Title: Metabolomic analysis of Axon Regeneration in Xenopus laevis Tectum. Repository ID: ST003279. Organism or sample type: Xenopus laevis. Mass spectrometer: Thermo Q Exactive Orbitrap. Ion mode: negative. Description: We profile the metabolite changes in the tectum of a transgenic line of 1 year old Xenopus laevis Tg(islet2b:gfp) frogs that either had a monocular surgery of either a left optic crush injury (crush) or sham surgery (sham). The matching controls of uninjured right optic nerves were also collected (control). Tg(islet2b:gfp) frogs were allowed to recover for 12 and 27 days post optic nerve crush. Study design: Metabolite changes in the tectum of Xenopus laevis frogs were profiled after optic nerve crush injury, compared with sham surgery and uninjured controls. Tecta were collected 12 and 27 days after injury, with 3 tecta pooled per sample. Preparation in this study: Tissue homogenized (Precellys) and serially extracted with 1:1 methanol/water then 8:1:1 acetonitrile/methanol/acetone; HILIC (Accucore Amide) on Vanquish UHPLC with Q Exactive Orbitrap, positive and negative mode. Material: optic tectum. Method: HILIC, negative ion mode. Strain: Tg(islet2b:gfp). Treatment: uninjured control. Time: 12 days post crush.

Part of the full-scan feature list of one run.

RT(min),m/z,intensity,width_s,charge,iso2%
0.76,279.0560,1.2e4,13,-,-
0.76,408.1795,1.1e4,4,-,-
0.76,318.0874,1.1e4,8,-,-
0.78,80.9736,2.6e5,10,-,-
0.78,198.8079,4.6e4,7,-,-
0.78,196.8108,3.8e4,6,-,-
0.78,246.1248,2.8e4,5,-,-
0.78,294.9823,1.7e4,19,-,-
0.78,443.6786,1.5e4,8,-,-
0.78,166.0037,1.5e4,9,-,-
0.78,325.1846,1.4e4,14,1,-
0.78,174.0877,1.2e4,8,-,-
0.78,126.9348,1.1e4,20,-,-
0.80,82.9706,9.2e4,20,-,-
0.80,172.0912,5.3e4,7,-,-
0.80,144.9908,3.3e4,6,-,-
0.80,173.0936,1.4e4,10,-,-
0.80,312.9732,9.7e3,18,-,-
0.80,172.1112,9.2e3,12,-,-
0.81,162.9816,6.6e4,16,1,-
0.83,212.9788,3.5e5,18,1,-
0.83,158.9902,1.8e5,9,1,-
0.83,244.9854,7.9e4,19,1,-
0.83,168.9886,6.8e4,17,-,-
0.83,194.9881,3.0e4,18,-,-
0.83,344.9792,2.8e4,20,1,-
0.83,258.9848,2.3e4,14,-,-
0.85,193.8150,1.4e5,6,-,-
0.85,257.8193,9.6e4,4,-,-
0.85,255.8222,9.5e4,4,-,-
0.85,178.8797,7.5e4,8,-,-
0.85,172.0913,6.6e4,7,-,-
0.85,205.8392,6.2e4,9,-,-
0.85,207.8363,6.0e4,9,-,-
0.85,138.0046,5.8e4,9,-,-
0.85,68.9944,5.1e4,20,-,-
0.85,259.8164,3.6e4,5,-,-
0.85,441.6814,3.0e4,4,-,-
0.85,172.0927,2.4e4,6,-,-
0.85,203.7986,2.2e4,9,-,-
0.85,418.0812,2.1e4,14,-,-
0.85,209.8334,1.8e4,9,-,-
0.85,132.8690,1.7e4,8,-,-
0.85,259.0012,1.4e4,19,-,-
0.85,423.2074,1.3e4,8,-,-
0.85,384.1609,1.1e4,14,-,-
0.85,437.6877,1.0e4,6,-,-
0.85,131.0352,1.0e4,5,-,-
0.85,241.7579,9.8e3,9,-,-
0.90,221.8002,9.3e4,4,1,-
0.90,200.1189,6.1e4,6,-,-
0.90,159.8686,4.2e4,6,-,-
0.94,223.7981,3.8e5,4,-,-
0.94,221.8003,3.1e5,4,1,-
0.94,225.7956,1.7e5,4,-,-
0.94,298.9431,6.0e4,7,-,-
0.94,227.7937,4.1e4,5,-,-
0.94,178.9766,2.6e4,6,-,-
0.94,312.7314,2.2e4,5,-,-
0.94,246.8051,1.9e4,4,-,-
0.94,244.8068,1.9e4,6,-,-
0.94,125.8992,1.6e4,5,-,-
0.95,136.8620,3.4e5,4,-,-
0.95,186.1031,5.9e4,3,-,-
0.95,310.7335,1.2e4,4,-,-
0.99,148.9516,2.9e4,7,-,-
0.99,144.9225,1.8e4,5,-,-
0.99,115.9196,9.7e3,4,-,-
1.01,87.0022,4.0e4,7,-,-
1.01,662.3736,1.4e4,9,-,-
1.01,260.0989,1.4e4,7,-,-
1.01,86.0058,9.6e3,7,-,-
1.02,264.0086,1.7e5,4,1,6
1.02,646.3788,5.0e4,7,1,8
1.02,473.2827,3.5e4,5,1,-
1.02,489.2779,2.6e4,7,1,-
1.04,167.8359,9.3e4,5,-,-
1.04,134.8936,6.9e4,5,-,-
1.04,169.8327,6.6e4,5,-,-
1.04,211.0179,4.0e4,5,1,-
1.04,438.2435,3.7e4,4,1,-
1.04,171.8312,3.0e4,4,-,-
1.04,136.8907,2.3e4,5,-,-
1.04,169.8344,1.7e4,4,-,-
1.04,173.8284,1.0e4,4,-,-
1.04,153.8677,9.9e3,4,-,-
1.06,132.8666,7.3e4,4,-,-
1.06,134.8636,4.9e4,4,-,-
1.06,293.1795,4.1e4,4,-,-
1.06,309.1744,1.9e4,4,-,-
1.06,171.8299,1.6e4,3,-,-
1.06,321.2107,1.0e4,3,-,-
1.06,279.1637,9.7e3,5,-,-
1.06,188.9858,9.3e3,4,-,-
1.08,135.9700,6.0e4,6,-,-
1.08,339.2000,4.4e4,6,-,-
1.08,224.9709,3.7e4,4,-,-
1.09,352.0733,3.2e5,5,-,-
1.09,162.9817,2.2e5,3,-,-
1.09,336.0784,1.4e5,4,-,-
